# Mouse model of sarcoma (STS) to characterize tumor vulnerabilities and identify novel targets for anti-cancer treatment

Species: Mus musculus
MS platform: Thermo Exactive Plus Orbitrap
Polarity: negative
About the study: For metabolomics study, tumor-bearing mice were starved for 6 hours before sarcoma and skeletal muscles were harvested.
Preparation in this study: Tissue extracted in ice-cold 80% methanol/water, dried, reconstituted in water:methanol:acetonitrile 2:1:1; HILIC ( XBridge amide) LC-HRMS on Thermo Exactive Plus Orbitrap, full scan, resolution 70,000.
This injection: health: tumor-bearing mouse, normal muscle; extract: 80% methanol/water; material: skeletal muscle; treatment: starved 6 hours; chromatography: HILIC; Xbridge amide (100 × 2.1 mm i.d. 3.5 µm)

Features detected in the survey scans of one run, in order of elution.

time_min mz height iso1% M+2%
5.80 211.001 3.0e4 - -
5.80 143.035 1.0e4 - -
5.83 842.597 3.2e5 51 14
5.83 824.585 1.7e4 - -
5.85 256.094 1.1e4 - -
5.88 147.066 2.0e4 - -
5.88 125.024 8.0e3 - -
5.90 163.056 1.3e4 - -
5.90 97.030 9.6e3 - -
5.92 209.067 1.2e5 - -
5.92 113.024 4.1e4 - -
5.92 327.130 3.0e4 - -
5.92 195.045 1.9e4 - -
5.92 778.566 1.3e4 - -
5.95 199.038 1.3e5 7 -
5.95 164.065 1.1e5 16 -
5.95 156.103 1.4e4 - -
5.95 163.068 9.0e3 - -
5.97 309.113 5.1e4 12 -
5.97 131.035 1.7e4 - -
6.02 265.075 5.7e4 - -
6.02 223.028 5.6e4 7 -
6.02 245.064 3.7e4 - -
6.02 210.070 9.7e3 - -
6.05 201.035 4.5e4 - -
6.05 805.584 2.0e4 - -
6.05 90.734 1.7e4 - -
6.05 185.043 8.9e3 - -
6.12 698.517 9.5e3 - -
6.17 854.597 2.5e4 - -
6.17 176.984 2.2e4 - -
6.17 259.023 7.3e3 - -
6.20 880.609 7.6e3 - -
6.22 852.618 1.8e4 65 -
6.22 800.586 1.4e4 - -
6.25 804.580 4.1e4 - -
6.25 99.006 2.2e4 - -
6.25 724.532 1.8e4 - -
6.25 855.601 1.5e4 38 -
6.25 826.600 1.4e4 53 -
6.25 99.182 1.0e4 - -
6.32 110.036 3.2e4 - -
6.32 151.061 1.8e4 - -
6.32 228.205 1.5e4 - -
6.32 99.056 1.2e4 - -
6.32 173.082 1.0e4 - -
6.35 155.002 8.6e4 - -
6.35 114.936 6.9e4 - -
6.35 725.536 8.2e3 - -
6.40 302.100 1.4e4 - -
6.40 89.027 7.8e3 - -
6.42 146.046 7.3e4 - -
6.42 139.051 1.2e4 - -
6.45 340.059 1.6e4 - -
6.47 143.046 2.4e5 - -
6.47 182.049 5.2e4 - -
6.47 217.083 2.1e4 - -
6.47 116.973 7.4e3 - -
6.49 112.052 3.2e5 - -
6.49 121.029 6.6e4 11 -
6.49 203.075 3.5e4 - -
6.49 72.009 2.0e4 - -
6.49 109.052 1.7e4 - -
6.49 322.115 9.7e3 - -
6.51 97.041 9.0e3 - -
6.54 115.051 3.6e4 - -
6.54 203.070 1.3e4 - -
6.56 75.009 3.9e4 - -
6.56 117.015 1.9e4 - -
6.56 88.049 1.0e4 - -
6.56 127.015 7.4e3 - -
6.58 105.019 9.5e4 - -
6.58 203.073 3.5e4 - -
6.58 204.080 3.1e4 - -
6.58 164.048 1.7e4 - -
6.58 110.025 1.1e4 - -
6.58 203.096 1.0e4 - -
6.58 299.071 7.5e3 - -
6.60 125.036 2.8e4 - -
6.60 164.142 1.1e4 - -
6.60 164.046 1.0e4 - -
6.60 145.087 9.1e3 - -
6.60 130.066 7.3e3 - -
6.63 233.078 2.8e5 9 -
6.63 269.055 2.8e5 9 32
6.63 143.046 2.6e5 6 -
6.63 246.075 2.1e5 11 -
6.63 116.051 1.3e5 - -
6.63 165.069 5.7e4 - -
6.63 285.086 5.3e4 - -
6.63 119.050 4.9e4 - -
6.63 204.064 4.2e4 - -
6.63 142.066 3.5e4 - -
6.63 225.065 2.8e4 - -
6.63 132.868 2.7e4 - -
6.63 159.093 2.3e4 - -
6.63 272.150 2.0e4 - -
6.63 309.171 2.0e4 - -
6.63 222.031 1.7e4 - -
6.63 206.155 1.5e4 - -
6.63 390.144 1.4e4 - -
6.63 169.087 1.4e4 - -
6.63 254.083 1.3e4 - -
6.63 130.993 1.2e4 - -
6.63 398.157 1.1e4 - -
6.63 520.349 1.1e4 - -
6.63 895.588 1.0e4 - -
6.63 260.060 9.3e3 - -
6.63 762.590 9.0e3 - -
6.63 200.174 8.7e3 - -
6.65 153.031 2.8e5 7 -
6.65 868.613 1.2e5 54 14
6.65 227.202 1.1e5 - -
6.65 130.082 7.1e4 - -
6.65 296.074 5.4e4 - -
6.65 185.112 3.9e4 - -
6.65 830.595 3.7e4 64 -
6.65 241.217 3.1e4 - -
6.65 191.108 2.8e4 - -
6.65 244.060 2.6e4 - -
6.65 362.121 2.5e4 - -
6.65 158.127 2.2e4 - -
6.65 301.052 2.2e4 - -
6.65 118.066 2.0e4 - -
6.65 351.133 2.0e4 - -
6.65 262.049 1.9e4 - -
6.65 144.103 1.8e4 - -
6.65 157.087 1.8e4 - -
6.65 293.176 1.7e4 - -
6.65 170.057 1.7e4 - -
6.65 146.061 1.6e4 - -
6.65 351.105 1.5e4 - -
6.65 267.091 1.5e4 - -
6.65 220.179 1.4e4 - -
6.65 794.555 1.4e4 - -
6.65 820.573 1.4e4 - -
6.65 125.900 1.1e4 - -
6.65 232.059 1.1e4 - -
6.65 196.995 8.4e3 - -
6.65 140.072 7.6e3 - -
6.65 155.071 7.5e3 - -
6.67 790.543 2.5e5 51 10
6.67 792.581 2.3e5 49 13
6.67 119.017 1.8e5 - -
6.67 143.108 9.7e4 - -
6.67 256.236 5.4e4 - -
6.67 284.268 3.8e4 - -
6.67 327.182 2.5e4 - -
6.67 325.066 2.2e4 - -
6.67 190.051 1.7e4 - -
6.67 296.083 1.4e4 - -
6.67 923.655 1.2e4 - -
6.67 213.186 1.1e4 - -
6.67 246.171 1.1e4 - -
6.67 291.092 1.1e4 - -
6.67 890.596 1.0e4 - -
6.67 356.160 8.8e3 - -
6.67 241.031 8.5e3 - -
6.67 185.082 8.4e3 - -
6.67 284.100 8.1e3 - -
6.67 430.124 8.0e3 - -
6.69 144.046 6.2e4 - -
6.69 183.041 2.4e4 - -
6.69 322.061 2.3e4 - -
6.69 265.044 2.1e4 - -
6.69 164.095 1.8e4 - -
6.69 269.249 1.6e4 - -
6.69 845.616 1.6e4 - -
6.69 218.068 1.5e4 - -
6.69 186.150 1.3e4 - -
6.69 149.061 1.3e4 - -
6.69 207.077 1.2e4 - -
6.69 248.973 1.2e4 - -
6.69 343.092 1.0e4 - -
6.69 802.599 1.0e4 - -
6.69 774.549 9.8e3 - -
6.69 301.021 9.8e3 - -
6.69 167.071 9.7e3 - -
6.69 744.555 9.4e3 - -
6.69 117.034 9.2e3 - -
6.69 863.655 9.0e3 - -
6.69 147.947 8.5e3 - -
6.69 230.140 8.3e3 - -
6.69 853.621 7.8e3 - -
6.69 168.030 7.5e3 - -
6.71 164.064 1.0e5 - -
6.71 317.149 3.6e4 18 -
6.71 231.135 3.5e4 - -
6.71 306.084 2.4e4 - -
6.71 356.104 2.3e4 - -
6.71 304.081 2.3e4 - -
6.71 761.586 1.9e4 - -
6.71 766.544 1.4e4 - -
6.71 158.119 1.4e4 - -
6.71 290.161 1.3e4 - -
6.71 320.077 1.1e4 - -
6.71 821.575 1.0e4 - -
6.71 122.072 9.4e3 - -
6.71 213.143 8.6e3 - -
6.73 117.016 4.6e4 - -
6.73 416.022 3.9e4 - -
6.73 246.064 2.5e4 - -
6.73 287.052 2.3e4 - -
6.73 383.071 1.5e4 - -
6.73 235.109 1.3e4 - -
6.73 151.040 1.1e4 - -
6.73 116.978 1.0e4 - -
6.73 117.026 1.0e4 - -
6.73 361.089 8.5e3 - -
6.73 358.297 8.3e3 - -
6.76 157.123 1.8e5 - -
6.76 135.031 9.7e4 - -
6.76 197.097 6.7e4 - -
6.76 889.670 2.4e4 43 -
6.76 544.317 2.4e4 - -
6.76 224.166 2.4e4 - -
6.76 135.045 2.1e4 - -
6.76 378.242 1.9e4 - -
6.76 950.619 1.3e4 67 -
6.76 299.138 1.1e4 - -
6.76 261.055 1.1e4 - -
6.76 194.068 1.0e4 - -
6.76 311.169 9.2e3 - -
6.76 201.997 8.4e3 - -
6.76 304.068 8.2e3 - -
6.78 212.090 3.4e5 10 -
6.78 219.175 8.4e4 - -
6.78 257.028 7.8e4 12 -
6.78 270.096 4.7e4 - -
6.78 201.124 4.1e4 - -
6.78 963.687 2.3e4 63 -
6.78 198.075 2.2e4 - -
6.78 279.010 1.7e4 - -
6.78 226.075 1.6e4 - -
6.78 113.061 1.4e4 - -
6.78 309.047 1.3e4 - -
6.78 325.185 1.3e4 - -
6.78 876.603 1.3e4 - -
6.78 192.103 1.1e4 - -
6.78 196.960 9.8e3 - -
6.78 359.150 8.9e3 - -
6.78 181.037 7.3e3 - -
6.80 139.001 1.0e5 - -
6.80 283.164 5.9e4 - -
6.80 199.010 5.3e4 - -
6.80 214.987 4.3e4 - -
6.80 228.064 3.5e4 - -
6.80 199.022 2.8e4 - -
6.80 234.158 1.8e4 - -
6.80 154.975 1.6e4 - -
6.80 174.978 1.4e4 - -
6.80 175.016 1.3e4 - -
6.80 221.004 1.2e4 - -
6.80 300.992 1.2e4 - -
6.80 201.008 1.2e4 - -
6.80 138.020 1.1e4 - -
6.80 165.056 1.1e4 - -
6.80 148.063 1.0e4 - -
6.80 292.078 1.0e4 - -
6.80 380.258 1.0e4 - -
6.80 272.993 1.0e4 - -
6.80 343.173 8.8e3 - -
6.80 278.998 8.7e3 - -
6.80 184.048 7.6e3 - -
6.82 131.084 9.2e4 7 -
6.82 170.080 4.5e4 - -
6.82 270.084 1.8e4 - -
6.82 245.079 1.6e4 - -
6.82 224.068 1.4e4 - -
6.82 183.103 1.3e4 - -
6.82 282.156 1.2e4 - -
6.82 604.495 1.2e4 - -
6.84 138.023 8.6e4 - -
6.84 130.104 2.2e4 - -
6.84 130.098 1.9e4 - -
6.84 130.072 1.8e4 - -
6.84 311.116 1.2e4 - -
6.84 172.977 1.0e4 - -
6.84 178.087 1.0e4 - -
6.84 178.994 9.0e3 - -
6.84 199.098 7.3e3 - -
6.86 282.085 1.9e5 12 -
6.86 304.229 3.3e4 - -
6.86 187.038 1.9e4 - -
6.86 164.058 1.3e4 - -
6.86 248.057 1.1e4 - -
6.86 335.080 1.0e4 - -
6.86 315.034 1.0e4 - -
6.86 166.018 7.9e3 - -
6.86 172.098 7.7e3 - -
6.89 226.996 2.2e5 6 31
6.89 142.999 1.1e5 - -
6.89 161.046 6.5e4 - -
6.89 208.986 3.4e4 - -
6.89 123.902 3.0e4 - -
6.89 226.013 2.4e4 - -
6.89 357.090 2.3e4 - -
6.89 211.082 1.4e4 - -
6.89 210.983 1.2e4 - -
6.89 133.050 9.7e3 - -
6.89 257.015 9.7e3 - -
6.89 228.009 9.6e3 - -
6.89 190.036 9.5e3 - -
6.89 895.590 7.8e3 - -
6.91 157.123 1.6e5 - -
6.91 174.017 1.2e5 - -
6.91 514.673 2.8e4 53 -
6.91 513.666 2.5e4 45 -
6.91 254.015 2.3e4 - -
6.91 501.665 1.4e4 - -
6.91 432.182 1.3e4 - -
6.91 134.865 1.3e4 - -
6.91 134.973 7.6e3 - -
6.93 499.650 2.5e4 - -
6.93 187.073 2.3e4 - -
6.93 325.132 2.0e4 - -
6.93 487.650 1.9e4 - -
6.93 500.658 1.6e4 60 -
6.93 130.137 1.2e4 - -
6.93 308.066 1.2e4 - -
6.93 192.959 9.0e3 - -
6.95 128.072 4.7e4 - -
6.95 188.057 4.3e4 - -
6.95 251.104 2.9e4 - -
6.95 486.642 2.8e4 - -
6.95 149.045 2.4e4 - -
6.95 258.057 2.1e4 - -
6.95 201.015 1.6e4 - -
6.95 126.056 1.4e4 - -
6.95 254.698 1.1e4 - -
6.95 266.055 8.2e3 - -
6.95 190.043 8.2e3 - -
6.95 150.056 7.3e3 - -
6.98 272.099 1.0e5 14 14
6.98 288.077 1.0e5 12 -
6.98 201.054 9.9e4 - -
6.98 129.019 8.6e4 - -
6.98 147.066 8.3e4 - -
6.98 166.080 7.0e4 20 -
6.98 256.060 6.5e4 - -
6.98 173.009 6.0e4 - -
6.98 117.056 5.9e4 - -
6.98 166.984 5.6e4 - -
6.98 126.905 4.9e4 - -
6.98 225.055 3.8e4 - -
6.98 203.051 3.6e4 23 -
6.98 131.071 3.3e4 - -
6.98 522.671 3.2e4 40 -
6.98 296.172 2.8e4 - -
6.98 339.148 2.7e4 - -
6.98 188.046 2.3e4 - -
6.98 230.089 2.0e4 - -
6.98 151.026 1.9e4 - -
6.98 158.082 1.8e4 - -
6.98 225.098 1.7e4 - -
6.98 143.021 1.7e4 - -
6.98 316.062 1.6e4 - -
6.98 485.634 1.5e4 - -
6.98 187.059 1.4e4 - -
6.98 292.544 1.2e4 - -
6.98 334.188 1.2e4 - -
6.98 341.084 1.2e4 - -
6.98 213.017 1.2e4 - -
6.98 309.101 1.1e4 - -
6.98 283.079 1.1e4 - -
6.98 310.151 9.8e3 - -
6.98 171.007 9.6e3 - -
6.98 193.100 9.1e3 - -
6.98 198.114 8.8e3 - -
6.98 269.212 7.6e3 - -
6.98 220.083 7.4e3 - -
6.98 218.123 7.3e3 - -
7.00 245.043 2.5e5 7 -
7.00 119.017 2.2e5 - -
7.00 586.097 1.1e5 16 -
7.00 285.094 7.4e4 - -
7.00 314.065 5.4e4 - -
7.00 114.936 5.0e4 - -
7.00 278.088 3.3e4 - -
7.00 508.655 3.0e4 40 -
7.00 114.020 2.4e4 - -
7.00 509.663 2.1e4 - -
7.00 507.647 1.3e4 - -
7.00 309.077 1.0e4 - -
7.00 197.093 1.0e4 - -
7.00 247.068 1.0e4 - -
7.00 277.120 9.6e3 - -
7.00 174.033 8.5e3 - -
7.00 219.099 8.1e3 - -
7.00 188.078 7.8e3 - -
7.00 160.062 7.7e3 - -
7.00 250.145 7.4e3 - -
7.02 215.033 1.6e5 7 32
7.02 181.029 8.7e4 - -
7.02 182.049 4.8e4 - -
7.02 396.169 2.6e4 - -
7.02 163.061 2.0e4 - -
7.02 196.023 1.3e4 - -
7.02 144.067 1.2e4 - -
7.02 495.647 1.2e4 - -
